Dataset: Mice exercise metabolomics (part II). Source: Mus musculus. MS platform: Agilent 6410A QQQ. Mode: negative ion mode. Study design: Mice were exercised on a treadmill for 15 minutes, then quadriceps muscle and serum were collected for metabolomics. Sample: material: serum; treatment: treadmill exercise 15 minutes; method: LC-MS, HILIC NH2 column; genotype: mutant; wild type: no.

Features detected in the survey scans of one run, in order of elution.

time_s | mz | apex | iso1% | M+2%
849 | 256.237 | 1.0e3 | - | -
851 | 134.899 | 2.1e3 | - | -
851 | 143.109 | 1.1e3 | - | -
852 | 643.320 | 8.5e2 | - | -
852 | 330.084 | 7.9e2 | - | -
853 | 595.320 | 3.8e3 | 33 | 17
853 | 116.961 | 1.2e3 | - | -
854 | 225.099 | 1.2e3 | - | -
854 | 619.317 | 8.4e2 | - | -
855 | 162.840 | 1.8e3 | - | -
855 | 156.994 | 1.5e3 | - | -
856 | 327.016 | 1.0e3 | - | -
862 | 283.266 | 2.4e3 | - | -
862 | 228.851 | 1.1e3 | - | -
863 | 157.125 | 1.9e3 | - | -
863 | 196.925 | 8.5e2 | - | -
867 | 188.903 | 1.2e3 | - | -
867 | 339.032 | 9.7e2 | - | -
871 | 292.828 | 1.2e3 | - | -
872 | 489.276 | 8.7e2 | - | -
872 | 366.757 | 8.0e2 | - | -
873 | 108.904 | 2.1e3 | - | -
873 | 255.076 | 2.0e3 | - | -
873 | 445.053 | 1.9e3 | - | -
874 | 387.118 | 2.8e3 | - | -
874 | 425.075 | 1.3e3 | - | -
874 | 285.099 | 1.0e3 | - | -
874 | 210.923 | 7.8e2 | - | -
875 | 806.990 | 8.5e2 | - | -
876 | 136.934 | 1.1e3 | - | -
877 | 289.116 | 1.2e3 | - | -
877 | 261.057 | 1.1e3 | - | -
877 | 384.728 | 8.8e2 | - | -
878 | 274.054 | 1.3e3 | - | -
878 | 156.916 | 1.2e3 | - | -
878 | 196.927 | 9.4e2 | - | -
878 | 171.142 | 9.3e2 | - | -
878 | 433.295 | 8.2e2 | - | -
878 | 276.856 | 8.0e2 | - | -
880 | 116.963 | 1.9e3 | - | -
880 | 228.851 | 1.4e3 | - | -
880 | 248.047 | 1.2e3 | - | -
881 | 256.238 | 9.3e2 | - | -
881 | 78.962 | 8.9e2 | - | -
882 | 213.946 | 1.1e3 | - | -
883 | 110.901 | 2.1e3 | - | -
883 | 228.849 | 1.7e3 | - | -
883 | 263.048 | 8.2e2 | - | -
884 | 312.792 | 1.5e3 | - | -
885 | 156.992 | 2.1e3 | - | -
885 | 60.995 | 2.1e3 | - | -
885 | 958.974 | 1.3e3 | - | -
885 | 433.295 | 8.7e2 | - | -
886 | 154.944 | 2.7e3 | - | -
886 | 72.971 | 1.7e3 | - | -
886 | 230.844 | 1.5e3 | - | -
886 | 368.757 | 1.2e3 | - | -
886 | 302.782 | 1.1e3 | - | -
887 | 294.823 | 1.4e3 | - | -
887 | 176.047 | 1.1e3 | - | -
887 | 90.936 | 8.6e2 | - | -
887 | 442.690 | 8.5e2 | - | -
888 | 304.779 | 1.4e3 | - | -
888 | 172.883 | 9.4e2 | - | -
889 | 982.015 | 3.0e3 | - | -
889 | 197.809 | 2.7e3 | - | -
889 | 384.733 | 9.6e2 | - | -
889 | 296.820 | 8.5e2 | - | -
890 | 220.888 | 2.2e3 | - | -
890 | 134.929 | 9.6e2 | - | -
891 | 292.830 | 1.3e3 | - | -
891 | 276.993 | 8.6e2 | - | -
892 | 239.037 | 1.6e3 | - | -
892 | 138.943 | 1.6e3 | - | -
892 | 196.928 | 1.4e3 | - | -
892 | 250.979 | 9.4e2 | - | -
892 | 386.725 | 9.2e2 | - | -
893 | 238.862 | 1.7e3 | - | -
893 | 168.914 | 9.3e2 | - | -
893 | 256.241 | 8.1e2 | - | -
893 | 322.745 | 7.8e2 | - | -
894 | 132.940 | 2.7e3 | - | -
894 | 230.847 | 1.4e3 | - | -
894 | 124.009 | 1.2e3 | - | -
895 | 246.817 | 8.8e2 | - | -
896 | 249.036 | 3.4e3 | - | -
896 | 302.784 | 1.0e3 | - | -
896 | 248.048 | 8.6e2 | - | -
897 | 154.943 | 3.0e3 | - | -
897 | 199.807 | 1.7e3 | - | -
897 | 114.927 | 1.4e3 | - | -
897 | 114.981 | 1.4e3 | - | -
897 | 171.140 | 1.2e3 | - | -
897 | 143.109 | 1.1e3 | - | -
897 | 261.056 | 8.3e2 | - | -
898 | 162.840 | 1.5e3 | - | -
898 | 90.938 | 1.1e3 | - | -
898 | 433.302 | 7.9e2 | - | -
899 | 232.925 | 1.7e3 | - | -
899 | 192.957 | 8.7e2 | - | -
900 | 112.898 | 1.3e3 | - | -
900 | 206.870 | 8.4e2 | - | -
900 | 94.983 | 7.8e2 | - | -
901 | 285.102 | 9.9e2 | - | -
901 | 134.934 | 9.6e2 | - | -
904 | 249.046 | 3.4e3 | - | -
904 | 261.070 | 1.2e3 | - | -
904 | 119.029 | 1.1e3 | - | -
904 | 136.943 | 9.5e2 | - | -
905 | 197.819 | 2.3e3 | - | -
905 | 160.852 | 1.9e3 | - | -
905 | 228.860 | 1.4e3 | - | -
905 | 230.856 | 1.1e3 | - | -
905 | 210.933 | 1.0e3 | - | -
905 | 156.926 | 9.8e2 | - | -
905 | 114.989 | 9.1e2 | - | -
905 | 327.033 | 7.8e2 | - | -
906 | 110.908 | 1.7e3 | - | -
906 | 195.821 | 1.6e3 | - | -
906 | 220.899 | 1.6e3 | - | -
906 | 157.132 | 1.3e3 | - | -
906 | 199.817 | 1.1e3 | - | -
910 | 310.795 | 1.7e3 | - | -
910 | 294.823 | 1.1e3 | - | -
911 | 143.048 | 2.1e3 | - | -
911 | 60.995 | 1.8e3 | - | -
912 | 108.904 | 1.4e3 | - | -
912 | 72.972 | 1.2e3 | - | -
912 | 515.283 | 7.8e2 | - | -
913 | 493.893 | 2.5e3 | - | -
913 | 689.072 | 2.4e3 | 45 | 40
913 | 491.897 | 2.2e3 | 18 | -
913 | 176.048 | 1.2e3 | - | -
913 | 567.823 | 1.0e3 | - | -
913 | 304.777 | 8.5e2 | - | -
913 | 210.088 | 8.3e2 | - | -
913 | 800.957 | 8.2e2 | - | -
913 | 421.961 | 8.2e2 | - | -
914 | 228.100 | 1.3e3 | - | -
914 | 495.889 | 1.3e3 | - | -
914 | 260.092 | 1.2e3 | - | -
914 | 477.916 | 1.1e3 | - | -
914 | 366.018 | 9.9e2 | - | -
914 | 383.993 | 9.6e2 | - | -
914 | 475.926 | 9.2e2 | - | -
914 | 156.917 | 8.8e2 | - | -
914 | 728.024 | 8.6e2 | - | -
914 | 172.884 | 8.6e2 | - | -
914 | 673.099 | 8.6e2 | - | -
914 | 141.017 | 7.8e2 | - | -
915 | 401.992 | 2.7e3 | 19 | 51
915 | 487.285 | 2.2e3 | - | -
915 | 727.030 | 1.7e3 | - | -
915 | 455.919 | 1.6e3 | 22 | 78
915 | 380.009 | 1.2e3 | - | -
915 | 110.903 | 1.1e3 | - | -
915 | 160.010 | 9.7e2 | - | -
915 | 444.244 | 9.0e2 | - | -
915 | 198.908 | 8.6e2 | - | -
915 | 156.914 | 8.5e2 | - | -
915 | 136.938 | 8.2e2 | - | -
916 | 128.037 | 2.0e3 | - | -
916 | 503.275 | 1.2e3 | - | -
916 | 285.102 | 8.6e2 | - | -
917 | 116.966 | 1.4e3 | - | -
917 | 489.277 | 1.3e3 | - | -
917 | 331.111 | 1.1e3 | - | -
917 | 230.849 | 1.1e3 | - | -
917 | 188.907 | 1.0e3 | - | -
917 | 177.040 | 9.7e2 | - | -
917 | 347.036 | 9.4e2 | - | -
917 | 114.984 | 8.9e2 | - | -
917 | 513.299 | 8.5e2 | - | -
917 | 501.267 | 8.0e2 | - | -
918 | 255.234 | 3.9e3 | - | -
918 | 274.055 | 1.7e3 | - | -
918 | 470.258 | 1.3e3 | 42 | 46
918 | 304.061 | 1.1e3 | - | -
918 | 488.284 | 8.0e2 | - | -
918 | 312.794 | 7.8e2 | - | -
919 | 714.166 | 2.6e3 | 30 | -
919 | 157.126 | 1.5e3 | - | -
919 | 116.962 | 1.3e3 | - | -
919 | 752.123 | 1.2e3 | - | -
919 | 286.911 | 9.9e2 | - | -
919 | 475.920 | 9.8e2 | - | -
919 | 488.272 | 8.0e2 | - | -
920 | 263.049 | 8.8e2 | - | -
921 | 207.071 | 3.8e3 | - | -
921 | 136.893 | 8.5e2 | - | -
922 | 288.069 | 1.1e3 | - | -
922 | 388.135 | 8.3e2 | - | -
922 | 258.921 | 8.3e2 | - | -
922 | 114.981 | 7.8e2 | - | -
923 | 208.935 | 2.0e3 | - | -
923 | 199.806 | 1.8e3 | - | -
924 | 195.813 | 2.7e3 | - | -
924 | 176.049 | 1.2e3 | - | -
924 | 136.935 | 7.8e2 | - | -
925 | 256.237 | 1.0e3 | - | -
926 | 59.016 | 3.0e3 | - | -
926 | 188.904 | 1.1e3 | - | -
926 | 459.258 | 8.9e2 | - | -
927 | 445.232 | 1.3e3 | - | -
928 | 134.897 | 2.3e3 | - | -
928 | 208.938 | 2.1e3 | - | -
928 | 162.841 | 1.7e3 | - | -
928 | 286.915 | 1.6e3 | - | -
928 | 188.907 | 1.1e3 | - | -
928 | 124.012 | 7.8e2 | - | -
929 | 461.264 | 9.1e2 | - | -
930 | 197.810 | 3.1e3 | - | -
930 | 250.982 | 1.1e3 | - | -
930 | 419.219 | 8.0e2 | - | -
931 | 447.227 | 1.1e3 | - | -
932 | 339.037 | 1.0e3 | - | -
932 | 318.080 | 9.8e2 | - | -
934 | 389.181 | 2.1e3 | - | -
934 | 375.171 | 1.5e3 | - | -
934 | 248.045 | 1.4e3 | - | -
934 | 304.064 | 8.6e2 | - | -
935 | 315.183 | 1.4e3 | - | -
935 | 318.077 | 1.0e3 | - | -
935 | 329.195 | 8.4e2 | - | -
935 | 635.356 | 7.8e2 | - | -
936 | 110.902 | 1.4e3 | - | -
936 | 176.047 | 1.0e3 | - | -
936 | 141.019 | 8.0e2 | - | -
939 | 325.022 | 2.1e3 | - | -
939 | 256.236 | 8.9e2 | - | -
939 | 156.916 | 8.4e2 | - | -
940 | 331.112 | 1.1e3 | - | -
940 | 444.241 | 8.0e2 | - | -
941 | 154.947 | 3.0e3 | - | -
941 | 171.139 | 9.6e2 | - | -
941 | 304.783 | 8.1e2 | - | -
942 | 136.895 | 1.3e3 | - | -
944 | 132.940 | 2.1e3 | - | -
944 | 116.963 | 1.4e3 | - | -
944 | 172.885 | 9.6e2 | - | -
944 | 203.071 | 8.8e2 | - | -
944 | 276.053 | 8.2e2 | - | -
945 | 245.113 | 1.2e3 | - | -
945 | 489.279 | 1.0e3 | - | -
945 | 112.898 | 8.9e2 | - | -
945 | 199.171 | 8.2e2 | - | -
946 | 134.897 | 3.1e3 | - | -
946 | 232.926 | 3.0e3 | - | -
946 | 503.278 | 9.7e2 | - | -
946 | 156.912 | 7.9e2 | - | -
947 | 261.060 | 1.5e3 | - | -
947 | 230.847 | 1.1e3 | - | -
947 | 256.239 | 9.9e2 | - | -
947 | 208.074 | 8.9e2 | - | -
948 | 114.929 | 1.1e3 | - | -
950 | 283.266 | 2.3e3 | - | -
950 | 210.930 | 1.6e3 | - | -
950 | 310.794 | 1.1e3 | - | -
950 | 331.109 | 8.8e2 | - | -
951 | 377.137 | 8.9e2 | - | -
951 | 263.051 | 8.8e2 | - | -
951 | 316.068 | 7.9e2 | - | -
952 | 208.936 | 2.5e3 | - | -
952 | 345.092 | 1.3e3 | - | -
952 | 201.079 | 1.3e3 | - | -
952 | 115.078 | 1.1e3 | - | -
952 | 224.026 | 8.9e2 | - | -
952 | 388.132 | 8.1e2 | - | -
953 | 143.109 | 1.0e3 | - | -
953 | 124.010 | 1.0e3 | - | -
953 | 141.017 | 9.7e2 | - | -
953 | 294.820 | 8.7e2 | - | -
954 | 286.912 | 1.9e3 | - | -
954 | 138.943 | 1.5e3 | - | -
954 | 325.171 | 1.2e3 | - | -
955 | 134.929 | 1.2e3 | - | -
955 | 243.160 | 1.0e3 | - | -
955 | 168.915 | 7.9e2 | - | -
956 | 238.863 | 8.0e2 | - | -
957 | 249.040 | 3.0e3 | - | -
957 | 189.070 | 1.2e3 | - | -
957 | 177.043 | 7.8e2 | - | -
958 | 188.906 | 1.1e3 | - | -
958 | 433.301 | 9.7e2 | - | -
958 | 192.959 | 7.8e2 | - | -
959 | 160.845 | 1.6e3 | - | -
959 | 203.095 | 1.4e3 | - | -
959 | 274.060 | 1.3e3 | - | -
960 | 204.046 | 1.4e3 | - | -
960 | 238.985 | 1.2e3 | - | -
961 | 59.020 | 2.5e3 | - | -
961 | 201.121 | 1.7e3 | - | -
961 | 225.065 | 1.3e3 | - | -
961 | 210.934 | 1.3e3 | - | -
963 | 248.980 | 3.6e3 | - | -
963 | 313.056 | 1.8e3 | - | -
963 | 258.932 | 1.3e3 | - | -
964 | 176.055 | 9.7e2 | - | -
965 | 236.872 | 2.6e3 | - | -
965 | 638.074 | 2.2e3 | - | -
965 | 117.027 | 1.4e3 | - | -
965 | 220.898 | 1.4e3 | - | -
965 | 199.815 | 9.5e2 | - | -
966 | 134.905 | 2.5e3 | - | -
966 | 132.948 | 1.9e3 | - | -
966 | 138.952 | 1.4e3 | - | -
966 | 174.991 | 1.3e3 | - | -
966 | 177.052 | 1.0e3 | - | -
966 | 188.916 | 1.0e3 | - | -
966 | 171.150 | 8.3e2 | - | -
967 | 154.927 | 2.8e3 | - | -
967 | 236.999 | 2.3e3 | - | -
967 | 116.972 | 1.3e3 | - | -
967 | 160.850 | 1.3e3 | - | -
968 | 248.985 | 3.6e3 | - | -
968 | 279.047 | 2.2e3 | - | -
968 | 283.274 | 2.1e3 | - | -
968 | 74.034 | 1.8e3 | - | -
968 | 108.910 | 1.3e3 | - | -
968 | 157.002 | 1.2e3 | - | -
968 | 244.915 | 1.1e3 | - | -
968 | 152.969 | 9.9e2 | - | -
968 | 629.145 | 9.7e2 | - | -
968 | 72.979 | 9.3e2 | - | -
968 | 73.000 | 9.0e2 | - | -
969 | 586.103 | 3.3e3 | 25 | -
969 | 170.981 | 2.9e3 | - | -
970 | 157.134 | 1.8e3 | - | -
970 | 115.083 | 1.7e3 | - | -
970 | 536.075 | 1.1e3 | - | -
970 | 155.003 | 1.0e3 | - | -
970 | 564.068 | 9.5e2 | - | -
971 | 285.111 | 9.3e2 | - | -
971 | 94.990 | 9.1e2 | - | -
972 | 572.088 | 1.9e3 | 31 | -
972 | 116.016 | 1.2e3 | - | -
972 | 542.077 | 1.1e3 | - | -
973 | 143.118 | 1.1e3 | - | -
973 | 150.956 | 8.5e2 | - | -
973 | 806.990 | 8.3e2 | - | -
975 | 644.035 | 2.6e3 | - | -
975 | 162.847 | 1.2e3 | - | -
975 | 114.935 | 1.1e3 | - | -
975 | 628.059 | 8.1e2 | - | -
976 | 132.944 | 2.2e3 | - | -
976 | 376.884 | 1.2e3 | - | -
976 | 243.032 | 1.2e3 | - | -
976 | 344.035 | 1.2e3 | - | -
976 | 110.905 | 1.0e3 | - | -
976 | 187.104 | 9.5e2 | - | -
976 | 136.898 | 9.1e2 | - | -
976 | 288.972 | 8.7e2 | - | -
977 | 171.014 | 2.2e3 | - | -
977 | 459.039 | 1.7e3 | - | -
977 | 560.083 | 1.6e3 | - | -
977 | 496.990 | 1.6e3 | - | -
977 | 489.286 | 9.6e2 | - | -
977 | 378.880 | 9.6e2 | - | -
977 | 307.000 | 8.1e2 | - | -
977 | 258.931 | 8.1e2 | - | -
978 | 211.008 | 1.7e3 | - | -
978 | 78.965 | 1.5e3 | - | -
978 | 305.051 | 1.1e3 | - | -
979 | 338.982 | 2.1e3 | - | -
979 | 261.058 | 1.5e3 | - | -
979 | 263.051 | 8.9e2 | - | -
979 | 495.063 | 8.7e2 | - | -
980 | 283.270 | 2.0e3 | - | -
980 | 340.982 | 1.2e3 | - | -
980 | 94.984 | 1.0e3 | - | -
980 | 173.964 | 8.4e2 | - | -
981 | 259.025 | 3.9e3 | - | -
981 | 197.812 | 2.2e3 | - | -
981 | 195.815 | 2.0e3 | - | -
981 | 289.037 | 2.0e3 | - | -
981 | 349.047 | 8.9e2 | - | -
982 | 154.948 | 3.4e3 | 15 | -
982 | 463.040 | 1.6e3 | - | -
982 | 822.108 | 1.3e3 | 42 | -
982 | 176.051 | 1.0e3 | - | -
982 | 304.066 | 8.4e2 | - | -
982 | 515.287 | 8.4e2 | - | -
983 | 59.017 | 2.3e3 | - | -
983 | 603.005 | 1.6e3 | - | -
983 | 116.967 | 1.3e3 | - | -
983 | 174.047 | 9.5e2 | - | -
983 | 143.114 | 8.9e2 | - | -
984 | 248.975 | 3.7e3 | - | -
984 | 156.992 | 1.2e3 | - | -
984 | 115.078 | 1.2e3 | - | -
984 | 172.888 | 9.9e2 | - | -
984 | 135.030 | 8.3e2 | - | -
985 | 136.924 | 1.4e3 | - | -
985 | 308.809 | 8.2e2 | - | -
986 | 236.865 | 2.2e3 | - | -
986 | 339.033 | 1.1e3 | - | -
986 | 220.889 | 1.1e3 | - | -
986 | 208.855 | 1.1e3 | - | -
986 | 285.103 | 9.0e2 | - | -
986 | 94.985 | 8.1e2 | - | -
